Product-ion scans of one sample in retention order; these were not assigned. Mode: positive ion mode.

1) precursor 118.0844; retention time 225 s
m/z (Th) & rel_int \\
118.0853 & 999 \\
117.0655 & 122 \\

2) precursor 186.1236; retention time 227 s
m/z (Th) & rel_int \\
163.1160 & 999 \\
181.1266 & 463 \\
127.0956 & 227 \\
145.1023 & 204 \\
182.1195 & 140 \\
125.0693 & 105 \\
126.0623 & 96 \\
84.9601 & 90 \\
79.0209 & 87 \\
117.0585 & 79 \\
163.9382 & 79 \\
113.0239 & 70 \\
99.0619 & 64 \\
140.9960 & 61 \\
161.0896 & 58 \\
164.1164 & 55 \\

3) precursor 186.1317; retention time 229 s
m/z (Th) & rel_int \\
163.1175 & 999 \\
181.1248 & 522 \\
186.1308 & 219 \\
79.0232 & 125 \\
181.9509 & 120 \\
146.9659 & 106 \\
153.0939 & 87 \\
145.1039 & 78 \\
155.9698 & 73 \\
135.0840 & 71 \\
81.9982 & 59 \\
93.0359 & 59 \\
146.1117 & 59 \\
163.9458 & 56 \\
163.9629 & 54 \\
107.0496 & 52 \\
121.0659 & 52 \\
128.9528 & 49 \\
181.9741 & 47 \\
77.0040 & 42 \\
139.0781 & 42 \\

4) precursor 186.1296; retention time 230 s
m/z (Th) & rel_int \\
163.1143 & 999 \\
145.1020 & 187 \\
181.1290 & 156 \\
164.1170 & 120 \\
94.0382 & 87 \\
93.0402 & 82 \\
119.9516 & 67 \\
180.0171 & 65 \\
181.0932 & 62 \\
82.9441 & 60 \\
101.0404 & 60 \\
125.0614 & 60 \\
134.0107 & 60 \\
74.9510 & 58 \\
181.9399 & 58 \\
121.0698 & 56 \\
186.1320 & 56 \\
75.0242 & 54 \\
127.0967 & 54 \\
162.9242 & 51 \\
143.9605 & 49 \\
182.1260 & 45 \\
80.0187 & 40 \\

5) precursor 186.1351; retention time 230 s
m/z (Th) & rel_int \\
181.1238 & 999 \\
163.1155 & 896 \\
145.1041 & 317 \\
186.1322 & 166 \\
114.9710 & 146 \\
75.0248 & 103 \\
156.9935 & 101 \\
163.9396 & 101 \\
163.2036 & 91 \\
144.9924 & 88 \\
140.0803 & 86 \\
164.1205 & 75 \\
135.0857 & 73 \\
140.9525 & 70 \\
151.9824 & 68 \\
174.0572 & 68 \\
116.9755 & 65 \\
165.1204 & 65 \\
117.0522 & 63 \\
109.0610 & 60 \\
146.1103 & 60 \\
143.9944 & 58 \\
134.0115 & 53 \\

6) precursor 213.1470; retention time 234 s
m/z (Th) & rel_int \\
213.1449 & 999 \\
200.0979 & 151 \\
149.9397 & 111 \\
195.1191 & 98 \\
159.0515 & 90 \\
207.0555 & 87 \\
167.9522 & 85 \\
196.1245 & 77 \\
188.9607 & 61 \\
202.0255 & 58 \\
190.0005 & 42 \\

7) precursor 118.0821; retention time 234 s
m/z (Th) & rel_int \\
118.0859 & 999 \\
115.0546 & 115 \\
88.0216 & 58 \\

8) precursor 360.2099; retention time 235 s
m/z (Th) & rel_int \\
313.2005 & 999 \\
360.2056 & 856 \\
288.9862 & 557 \\
351.8867 & 485 \\
313.1346 & 471 \\
338.9958 & 428 \\
251.9283 & 414 \\
348.7179 & 357 \\
285.9510 & 343 \\
205.8629 & 328 \\
233.0577 & 314 \\
296.9556 & 285 \\
307.0049 & 257 \\
161.0828 & 243 \\
214.0627 & 243 \\

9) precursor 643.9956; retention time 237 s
m/z (Th) & rel_int \\
398.7033 & 999 \\
536.7776 & 999 \\
587.6826 & 864 \\
172.9275 & 783 \\
466.1296 & 783 \\
641.0081 & 783 \\
214.8803 & 729 \\
611.3631 & 729 \\
405.1111 & 702 \\
453.9512 & 702 \\
467.1682 & 702 \\
572.5612 & 702 \\
241.0459 & 675 \\
642.3013 & 675 \\
116.0023 & 621 \\
602.0365 & 621 \\
296.9809 & 594 \\
377.8342 & 594 \\
385.2260 & 594 \\
548.3742 & 594 \\
591.9605 & 594 \\
281.0054 & 567 \\
409.9942 & 567 \\
160.9267 & 540 \\
171.9718 & 540 \\
395.0247 & 540 \\
398.9575 & 540 \\
436.8740 & 486 \\

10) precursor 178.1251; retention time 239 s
m/z (Th) & rel_int \\
178.1240 & 999 \\
119.0510 & 118 \\
91.0518 & 114 \\
160.9680 & 73 \\
154.9428 & 64 \\
160.9939 & 58 \\
137.0942 & 54 \\
99.0856 & 49 \\
138.9267 & 36 \\
76.9285 & 34 \\

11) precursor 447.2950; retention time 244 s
m/z (Th) & rel_int \\
447.2912 & 999 \\
178.8893 & 133 \\
89.0582 & 114 \\
101.0069 & 114 \\
433.4901 & 108 \\
387.3323 & 105 \\
341.7038 & 102 \\
386.2493 & 93 \\
371.0054 & 90 \\
278.1306 & 84 \\
424.8174 & 80 \\
342.9074 & 77 \\
344.9409 & 77 \\
424.9219 & 74 \\
253.1481 & 71 \\
424.9640 & 71 \\
208.9170 & 68 \\
229.8961 & 68 \\
299.2557 & 68 \\
253.9428 & 65 \\
278.8696 & 65 \\
378.9255 & 53 \\
271.1182 & 49 \\

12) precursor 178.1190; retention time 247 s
m/z (Th) & rel_int \\
178.1227 & 999 \\
119.0484 & 274 \\
136.0758 & 102 \\
91.0509 & 77 \\
120.0547 & 50 \\
154.9403 & 50 \\
118.9205 & 44 \\
137.0823 & 44 \\

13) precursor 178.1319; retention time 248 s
m/z (Th) & rel_int \\
119.0496 & 999 \\
115.0526 & 765 \\
133.1012 & 553 \\
128.9512 & 531 \\
159.9652 & 425 \\
156.9724 & 383 \\

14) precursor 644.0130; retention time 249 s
m/z (Th) & rel_int \\
644.0132 & 999 \\
230.0091 & 124 \\
602.0333 & 124 \\
601.0464 & 117 \\
428.9618 & 111 \\
598.8021 & 111 \\
641.0167 & 107 \\
561.0233 & 104 \\
282.9721 & 101 \\
234.8798 & 98 \\
376.9893 & 98 \\
543.0114 & 98 \\
195.8631 & 91 \\
289.9445 & 88 \\
427.8550 & 88 \\
533.0435 & 85 \\
456.5454 & 81 \\
637.9746 & 78 \\
351.3155 & 72 \\
533.9496 & 72 \\
619.1030 & 72 \\
256.9191 & 65 \\
299.9849 & 65 \\
393.9763 & 62 \\
469.1576 & 62 \\
496.8692 & 62 \\
345.1216 & 59 \\
356.9901 & 55 \\

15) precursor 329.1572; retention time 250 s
m/z (Th) & rel_int \\
329.1596 & 999 \\
327.2158 & 99 \\
157.1025 & 93 \\
208.1383 & 80 \\
167.0402 & 77 \\
234.9449 & 75 \\
283.1503 & 75 \\
207.1755 & 69 \\
284.8694 & 67 \\
225.1133 & 64 \\
146.9370 & 59 \\
191.1038 & 59 \\
217.0509 & 59 \\
252.1262 & 56 \\
289.1033 & 56 \\
159.9683 & 48 \\
263.8994 & 45 \\

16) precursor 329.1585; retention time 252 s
m/z (Th) & rel_int \\
329.1571 & 999 \\
283.1489 & 60 \\
327.2091 & 50 \\
225.1712 & 45 \\
225.2251 & 45 \\
249.0961 & 38 \\
185.9973 & 37 \\
89.0583 & 35 \\
303.2830 & 34 \\
215.0307 & 30 \\
237.8870 & 29 \\
311.2064 & 29 \\
285.8867 & 27 \\
107.0823 & 25 \\
224.9960 & 25 \\
220.0598 & 23 \\
239.9351 & 23 \\
300.6748 & 23 \\
299.9210 & 21 \\
312.2216 & 20 \\
195.8177 & 19 \\

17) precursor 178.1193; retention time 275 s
m/z (Th) & rel_int \\
119.0477 & 999 \\
91.0523 & 466 \\
172.9804 & 439 \\
146.9520 & 413 \\
160.9885 & 413 \\
171.9449 & 386 \\
103.0165 & 373 \\
114.9749 & 346 \\
125.9624 & 346 \\
157.9785 & 240 \\

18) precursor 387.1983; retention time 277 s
m/z (Th) & rel_int \\
387.1975 & 999 \\
341.1934 & 137 \\
359.2894 & 72 \\
366.8517 & 72 \\
115.9632 & 69 \\
318.0042 & 63 \\
378.0129 & 63 \\
293.1840 & 52 \\
296.0021 & 52 \\
137.1380 & 47 \\
103.0402 & 46 \\
360.9615 & 44 \\
300.8331 & 41 \\
317.1357 & 41 \\
341.0151 & 38 \\
380.8474 & 36 \\
205.0451 & 35 \\
335.9807 & 35 \\
126.0301 & 33 \\
316.9290 & 33 \\
274.2254 & 31 \\
385.2201 & 31 \\
238.9828 & 30 \\
338.8672 & 30 \\
342.1830 & 30 \\
371.7495 & 30 \\
384.1653 & 30 \\
385.3355 & 30 \\

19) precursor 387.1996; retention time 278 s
m/z (Th) & rel_int \\
387.2001 & 999 \\
341.1953 & 133 \\
378.4561 & 34 \\
154.9487 & 32 \\
342.1978 & 31 \\
228.9194 & 24 \\
330.6552 & 24 \\
339.1991 & 22 \\
277.9966 & 22 \\
358.8685 & 22 \\
97.0623 & 21 \\
279.0043 & 21 \\
149.0580 & 20 \\
353.0321 & 20 \\
241.1049 & 19 \\
299.1560 & 19 \\
349.8546 & 19 \\
367.0403 & 19 \\
271.9433 & 15 \\
83.0142 & 14 \\
187.0233 & 14 \\
328.9392 & 14 \\
353.1545 & 14 \\
293.8882 & 12 \\
375.8895 & 12 \\

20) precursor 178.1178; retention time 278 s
m/z (Th) & rel_int \\
119.0491 & 999 \\
118.0496 & 161 \\
123.0757 & 151 \\
159.0100 & 136 \\
150.0163 & 112 \\
172.9507 & 102 \\

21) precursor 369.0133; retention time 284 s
m/z (Th) & rel_int \\
247.9328 & 999 \\
234.2348 & 654 \\
342.8771 & 618 \\
124.0873 & 599 \\
87.0428 & 581 \\
244.9304 & 563 \\
309.1752 & 563 \\
360.0018 & 545 \\
243.9389 & 527 \\
331.1521 & 527 \\
259.1604 & 509 \\
353.2407 & 509 \\
237.2147 & 490 \\
243.9178 & 454 \\
333.0208 & 436 \\
353.0573 & 436 \\
365.8543 & 436 \\
348.7214 & 418 \\
121.0659 & 400 \\
84.9405 & 381 \\
270.2630 & 381 \\
277.9656 & 381 \\
367.3253 & 363 \\
359.0848 & 345 \\
136.9934 & 327 \\
350.2446 & 309 \\
367.1975 & 309 \\
288.9308 & 291 \\

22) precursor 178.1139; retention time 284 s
m/z (Th) & rel_int \\
91.0555 & 999 \\
119.0509 & 465 \\
100.0776 & 369 \\
175.0325 & 328 \\
125.9650 & 274 \\
153.9537 & 274 \\

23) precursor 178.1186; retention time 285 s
m/z (Th) & rel_int \\
119.0495 & 999 \\
151.0749 & 415 \\
97.9948 & 330 \\
136.9611 & 254 \\
151.1128 & 254 \\
84.9577 & 212 \\
134.9222 & 203 \\
120.0522 & 195 \\
153.9365 & 178 \\

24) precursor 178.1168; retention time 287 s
m/z (Th) & rel_int \\
91.0540 & 999 \\
119.0486 & 800 \\
172.9546 & 740 \\
120.0507 & 400 \\

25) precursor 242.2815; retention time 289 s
m/z (Th) & rel_int \\
137.0951 & 999 \\
113.0976 & 738 \\
199.1058 & 738 \\
211.9354 & 738 \\
107.0883 & 717 \\
133.1049 & 651 \\
123.1151 & 565 \\
201.0681 & 543 \\
167.9906 & 478 \\
220.9810 & 413 \\
181.0831 & 348 \\

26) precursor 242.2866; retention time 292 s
m/z (Th) & rel_int \\
242.2846 & 999 \\
89.0626 & 99 \\
156.9735 & 91 \\
197.1197 & 75 \\
197.9108 & 50 \\

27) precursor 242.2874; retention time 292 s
m/z (Th) & rel_int \\
242.2848 & 999 \\
159.0983 & 74 \\
225.1889 & 64 \\
99.9762 & 62 \\
202.8379 & 62 \\
113.9626 & 56 \\
220.9454 & 56 \\
83.0865 & 45 \\
189.0116 & 45 \\
224.1163 & 39 \\

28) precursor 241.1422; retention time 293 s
m/z (Th) & rel_int \\
241.1416 & 999 \\
198.2191 & 314 \\
205.0261 & 250 \\
97.0685 & 237 \\
233.0665 & 205 \\
210.0455 & 141 \\
207.0627 & 122 \\
191.1075 & 115 \\

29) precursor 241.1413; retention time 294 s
m/z (Th) & rel_int \\
241.1429 & 999 \\
193.0978 & 355 \\
85.0993 & 317 \\
223.1523 & 288 \\
111.0444 & 269 \\
223.1783 & 269 \\
183.0627 & 259 \\
137.1305 & 250 \\
220.1823 & 183 \\

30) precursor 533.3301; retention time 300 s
m/z (Th) & rel_int \\
533.3313 & 999 \\
454.4567 & 134 \\
232.2554 & 95 \\
468.6725 & 88 \\
434.9034 & 85 \\
376.1253 & 80 \\
489.5230 & 80 \\
89.0535 & 67 \\
80.9394 & 65 \\
210.0139 & 65 \\
335.0694 & 65 \\
503.9369 & 65 \\
531.0125 & 62 \\
484.1260 & 57 \\
530.1763 & 54 \\
411.2639 & 52 \\
445.2793 & 52 \\
470.0012 & 52 \\
116.9132 & 49 \\
486.3120 & 49 \\
487.3299 & 49 \\
313.0146 & 46 \\
347.1825 & 46 \\
434.0714 & 46 \\
488.3237 & 46 \\

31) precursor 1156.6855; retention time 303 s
m/z (Th) & rel_int \\
1156.6813 & 999 \\
538.3215 & 310 \\
425.2419 & 259 \\
601.3524 & 257 \\
212.1649 & 204 \\
945.5250 & 193 \\
443.2514 & 188 \\
669.4279 & 176 \\
232.0913 & 151 \\
858.5034 & 133 \\
488.2779 & 132 \\
214.0797 & 109 \\
714.4471 & 101 \\
752.4475 & 95 \\
510.3309 & 93 \\
540.3237 & 84 \\
1138.6884 & 79 \\
387.2231 & 76 \\
356.2137 & 70 \\
602.3477 & 70 \\
539.3327 & 66 \\
338.2097 & 61 \\
928.5096 & 61 \\
1139.6783 & 61 \\
556.3326 & 59 \\
602.4113 & 56 \\
1140.7032 & 56 \\
317.1806 & 54 \\

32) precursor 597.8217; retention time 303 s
m/z (Th) & rel_int \\
597.8171 & 999 \\
117.0899 & 753 \\
175.1308 & 619 \\
233.1735 & 380 \\
101.0971 & 188 \\
518.7796 & 150 \\
532.2664 & 139 \\
220.0185 & 98 \\
425.2106 & 98 \\
295.1792 & 96 \\
222.1194 & 93 \\
159.1351 & 90 \\
507.7589 & 90 \\
483.7395 & 85 \\
184.1696 & 82 \\
426.2251 & 82 \\
115.0748 & 76 \\
245.0831 & 76 \\
494.7613 & 76 \\
255.1204 & 74 \\
468.7352 & 74 \\
594.7783 & 74 \\
181.0148 & 71 \\
119.1018 & 68 \\
275.1292 & 68 \\
349.2469 & 68 \\
382.9438 & 68 \\
541.7717 & 68 \\

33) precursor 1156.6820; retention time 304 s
m/z (Th) & rel_int \\
1156.6819 & 999 \\
425.2394 & 194 \\
212.1669 & 149 \\
443.2512 & 121 \\
458.2567 & 120 \\
538.3275 & 119 \\
945.5240 & 115 \\
601.3625 & 108 \\
488.2663 & 100 \\
232.0951 & 79 \\
714.4426 & 69 \\
523.2954 & 68 \\
539.3246 & 68 \\
669.4245 & 62 \\
859.5119 & 58 \\
426.2415 & 57 \\
858.5047 & 56 \\
190.1027 & 51 \\
356.2191 & 51 \\
184.1735 & 50 \\
1138.6764 & 50 \\
269.1880 & 48 \\
927.5337 & 48 \\
1026.5637 & 47 \\
317.1822 & 46 \\
338.2131 & 44 \\
670.4267 & 44 \\
1007.5773 & 44 \\

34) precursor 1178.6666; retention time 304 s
m/z (Th) & rel_int \\
1178.6613 & 999 \\
645.0228 & 154 \\
1176.7933 & 114 \\
535.3363 & 110 \\
598.3257 & 110 \\
244.8812 & 97 \\
261.0150 & 97 \\
136.9195 & 94 \\
277.9074 & 94 \\
1114.8191 & 94 \\
1175.6636 & 94 \\
502.1440 & 90 \\
576.1351 & 90 \\
282.8626 & 87 \\
622.0290 & 87 \\
948.4763 & 87 \\
766.2132 & 84 \\
339.9669 & 80 \\
730.4703 & 80 \\
293.2086 & 77 \\
317.9688 & 77 \\
693.3504 & 77 \\
748.4429 & 77 \\
1120.0164 & 77 \\
1152.9260 & 77 \\
1159.7076 & 77 \\
576.9199 & 74 \\
952.4976 & 74 \\

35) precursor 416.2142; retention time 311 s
m/z (Th) & rel_int \\
119.0859 & 999 \\
135.0795 & 158 \\
120.0886 & 102 \\
416.2155 & 84 \\
147.0623 & 35 \\
111.0428 & 29 \\
115.0562 & 28 \\
229.0393 & 27 \\
117.0691 & 26 \\
203.1045 & 24 \\
101.0604 & 21 \\
128.0607 & 21 \\
247.0409 & 21 \\

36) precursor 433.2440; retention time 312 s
m/z (Th) & rel_int \\
119.0853 & 999 \\
415.2121 & 669 \\
135.0816 & 347 \\
281.1393 & 123 \\
416.2139 & 120 \\
120.0900 & 112 \\
133.0614 & 69 \\
129.0484 & 51 \\
83.0508 & 47 \\
117.0720 & 33 \\
85.0306 & 31 \\
300.1150 & 31 \\
91.0375 & 31 \\
135.0284 & 26 \\
87.0429 & 25 \\
130.0598 & 25 \\
367.1479 & 25 \\
431.3182 & 25 \\
189.0474 & 24 \\
147.0610 & 23 \\
282.1385 & 23 \\
93.0707 & 22 \\
115.0493 & 21 \\
107.0884 & 21 \\

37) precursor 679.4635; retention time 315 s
m/z (Th) & rel_int \\
679.4611 & 999 \\
562.7241 & 42 \\
676.4919 & 42 \\
524.9752 & 39 \\
676.5605 & 37 \\
674.0652 & 32 \\
397.1344 & 31 \\
433.0535 & 31 \\
101.0581 & 29 \\
614.9493 & 29 \\
632.8976 & 29 \\
673.9590 & 29 \\
175.1349 & 27 \\
515.2314 & 27 \\
231.0472 & 26 \\
382.2420 & 26 \\
490.0103 & 26 \\
653.0329 & 26 \\
321.1554 & 25 \\
600.9402 & 25 \\
677.8867 & 25 \\
615.4719 & 24 \\
423.2827 & 23 \\
506.0527 & 23 \\
632.0255 & 23 \\
636.5208 & 23 \\
136.9716 & 21 \\
412.9675 & 21 \\

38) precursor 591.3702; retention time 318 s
m/z (Th) & rel_int \\
591.3765 & 999 \\
544.0091 & 126 \\
268.0997 & 64 \\
570.0278 & 60 \\
442.2159 & 53 \\
183.9060 & 47 \\
503.3199 & 47 \\
159.9386 & 45 \\
221.0170 & 45 \\
501.9937 & 45 \\
575.3469 & 45 \\
448.9925 & 43 \\
569.2893 & 43 \\
589.3852 & 43 \\
296.1241 & 39 \\
302.8259 & 39 \\
417.2341 & 39 \\
275.0433 & 36 \\

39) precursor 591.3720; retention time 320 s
m/z (Th) & rel_int \\
591.3690 & 999 \\
545.3627 & 66 \\
178.1237 & 52 \\
589.0397 & 45 \\
546.3694 & 41 \\
205.0546 & 36 \\
257.1471 & 35 \\
567.5619 & 34 \\
589.4386 & 32 \\
315.9977 & 31 \\
565.0865 & 31 \\
439.1089 & 29 \\
255.0680 & 28 \\
321.0130 & 28 \\
284.1178 & 27 \\
489.0612 & 26 \\
385.1868 & 23 \\
162.9951 & 20 \\
236.9369 & 20 \\
179.1258 & 19 \\
331.8540 & 19 \\
372.2471 & 19 \\
177.1327 & 18 \\
430.1451 & 18 \\
451.0384 & 17 \\

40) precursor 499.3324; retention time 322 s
m/z (Th) & rel_int \\
87.0438 & 999 \\
145.0891 & 383 \\
203.1264 & 245 \\
457.2682 & 232 \\
88.0466 & 228 \\
86.9867 & 163 \\
261.1694 & 155 \\
117.0882 & 151 \\
101.0953 & 130 \\
204.1330 & 118 \\
456.2778 & 102 \\
89.0498 & 98 \\
142.9507 & 98 \\
353.2363 & 98 \\
384.2118 & 94 \\
497.1961 & 94 \\
228.9319 & 90 \\
334.1981 & 90 \\
477.1895 & 86 \\
399.2349 & 69 \\
420.9735 & 69 \\
396.2642 & 65 \\

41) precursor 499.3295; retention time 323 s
m/z (Th) & rel_int \\
87.0423 & 999 \\
203.1280 & 580 \\
261.1626 & 275 \\
499.3275 & 239 \\
145.0816 & 202 \\
457.2782 & 151 \\
453.3157 & 136 \\
400.2446 & 103 \\
89.0505 & 95 \\
373.2304 & 92 \\
455.2011 & 88 \\
233.1756 & 84 \\
383.1149 & 84 \\
438.1904 & 81 \\
249.1833 & 77 \\
341.2433 & 70 \\

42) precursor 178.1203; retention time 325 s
m/z (Th) & rel_int \\
178.1228 & 999 \\
119.0499 & 300 \\
160.0599 & 109 \\
128.9518 & 82 \\
150.1052 & 65 \\
119.0187 & 63 \\
91.0532 & 60 \\

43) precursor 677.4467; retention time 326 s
m/z (Th) & rel_int \\
677.4463 & 999 \\
209.1149 & 98 \\
605.0315 & 89 \\
657.4816 & 74 \\
118.0889 & 69 \\
282.0627 & 69 \\
674.5094 & 69 \\
594.3228 & 66 \\
437.2026 & 64 \\
453.0041 & 62 \\
426.8896 & 57 \\
626.5510 & 57 \\
675.2763 & 54 \\
145.0332 & 52 \\
258.0416 & 52 \\
384.1724 & 52 \\
340.0145 & 49 \\
507.2071 & 49 \\
675.3243 & 49 \\
191.0586 & 47 \\
430.9363 & 42 \\
531.2889 & 42 \\
675.5039 & 42 \\
175.1347 & 39 \\
545.0132 & 39 \\
568.7973 & 39 \\
656.0235 & 39 \\

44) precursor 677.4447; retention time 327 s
m/z (Th) & rel_int \\
677.4479 & 999 \\
436.0187 & 68 \\
363.0001 & 54 \\
647.9846 & 52 \\
295.0829 & 51 \\
617.3303 & 49 \\
675.1926 & 46 \\
323.2163 & 45 \\
614.9785 & 45 \\
632.9049 & 43 \\
99.0784 & 42 \\
527.0961 & 38 \\
648.9667 & 34 \\
102.0992 & 32 \\
279.2539 & 32 \\
483.3479 & 32 \\
633.0406 & 32 \\
653.0831 & 32 \\
362.8666 & 29 \\
459.0998 & 29 \\
492.2216 & 29 \\
516.7723 & 28 \\
655.8490 & 26 \\
673.0133 & 25 \\
675.9387 & 25 \\

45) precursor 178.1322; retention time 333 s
m/z (Th) & rel_int \\
119.0499 & 999 \\
91.0549 & 571 \\
133.0858 & 257 \\

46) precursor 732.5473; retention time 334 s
m/z (Th) & rel_int \\
732.5560 & 999 \\
715.5159 & 247 \\
233.1745 & 155 \\
117.0924 & 125 \\
175.1332 & 125 \\
686.1000 & 97 \\
176.1434 & 94 \\
233.1062 & 88 \\
309.2704 & 85 \\
437.1451 & 82 \\
99.9835 & 79 \\
118.0914 & 79 \\
361.9947 & 79 \\
622.0388 & 79 \\
655.3810 & 79 \\
228.0077 & 76 \\
680.9766 & 73 \\
686.0426 & 73 \\
291.2206 & 67 \\
454.1459 & 67 \\
657.4406 & 64 \\
349.2496 & 61 \\
717.5289 & 58 \\
373.2379 & 55 \\
605.0625 & 55 \\
703.0450 & 55 \\
351.2667 & 52 \\
542.4086 & 52 \\

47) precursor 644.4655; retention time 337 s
m/z (Th) & rel_int \\
644.4641 & 999 \\
87.0444 & 341 \\
203.1269 & 238 \\
175.1309 & 205 \\
641.0108 & 185 \\
88.0492 & 163 \\
627.4297 & 155 \\
145.0869 & 149 \\
309.2135 & 116 \\
558.4995 & 113 \\
270.1584 & 111 \\
585.7230 & 102 \\
628.4361 & 97 \\
117.0900 & 94 \\
296.9576 & 94 \\
593.1735 & 94 \\
198.1246 & 86 \\
325.9930 & 83 \\
191.1859 & 80 \\
335.1110 & 78 \\
598.9365 & 78 \\
601.4516 & 78 \\
90.0599 & 75 \\
353.1702 & 75 \\
641.3127 & 75 \\
588.5410 & 72 \\
590.3249 & 72 \\
620.8657 & 72 \\

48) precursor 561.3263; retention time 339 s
m/z (Th) & rel_int \\
561.3269 & 999 \\
515.3173 & 159 \\
453.9762 & 67 \\
250.9562 & 55 \\
508.5423 & 53 \\
550.4081 & 53 \\
510.0344 & 52 \\
86.0958 & 50 \\
221.0858 & 48 \\
233.1526 & 48 \\
559.7836 & 46 \\
517.2294 & 44 \\
458.2718 & 42 \\
172.9577 & 40 \\
290.9323 & 40 \\
478.0533 & 34 \\
457.2755 & 32 \\
556.6026 & 32 \\

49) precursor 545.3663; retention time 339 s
m/z (Th) & rel_int \\
545.3663 & 999 \\
503.3305 & 151 \\
307.1149 & 119 \\
233.1895 & 92 \\
355.0097 & 86 \\
129.1015 & 83 \\
125.9931 & 80 \\
314.0451 & 80 \\
186.9999 & 77 \\
237.1643 & 74 \\
180.9970 & 68 \\
227.0072 & 68 \\
385.2240 & 68 \\
440.0225 & 65 \\
195.0317 & 62 \\
343.8281 & 62 \\
543.1428 & 53 \\
154.9299 & 50 \\
487.1931 & 50 \\
499.0032 & 50 \\
526.3751 & 50 \\
542.1191 & 50 \\

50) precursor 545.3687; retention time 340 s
m/z (Th) & rel_int \\
545.3664 & 999 \\
228.0127 & 107 \\
376.1988 & 85 \\
237.1685 & 75 \\
207.0532 & 68 \\
543.1541 & 68 \\
325.2021 & 58 \\
503.3137 & 53 \\
183.0110 & 44 \\
381.1957 & 41 \\

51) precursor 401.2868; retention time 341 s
m/z (Th) & rel_int \\
401.2896 & 999 \\
133.9701 & 98 \\
151.9798 & 72 \\
183.9807 & 72 \\
322.9619 & 64 \\
338.9400 & 64 \\
377.0012 & 57 \\
115.9580 & 55 \\
311.9475 & 55 \\
232.9191 & 53 \\
240.0815 & 51 \\
314.8805 & 51 \\
265.9466 & 49 \\
356.9906 & 49 \\
335.9854 & 47 \\
367.0008 & 47 \\
168.9615 & 45 \\
247.9381 & 45 \\
267.9475 & 42 \\
313.1855 & 42 \\
344.6774 & 42 \\
135.9690 & 38 \\
399.1836 & 36 \\
399.2731 & 36 \\
399.2176 & 34 \\

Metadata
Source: Homo sapiens
Acquired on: maXis
Study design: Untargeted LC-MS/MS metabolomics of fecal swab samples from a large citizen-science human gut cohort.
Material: feces
Extract: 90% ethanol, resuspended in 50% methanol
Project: AmericanGut3K dataset
Repository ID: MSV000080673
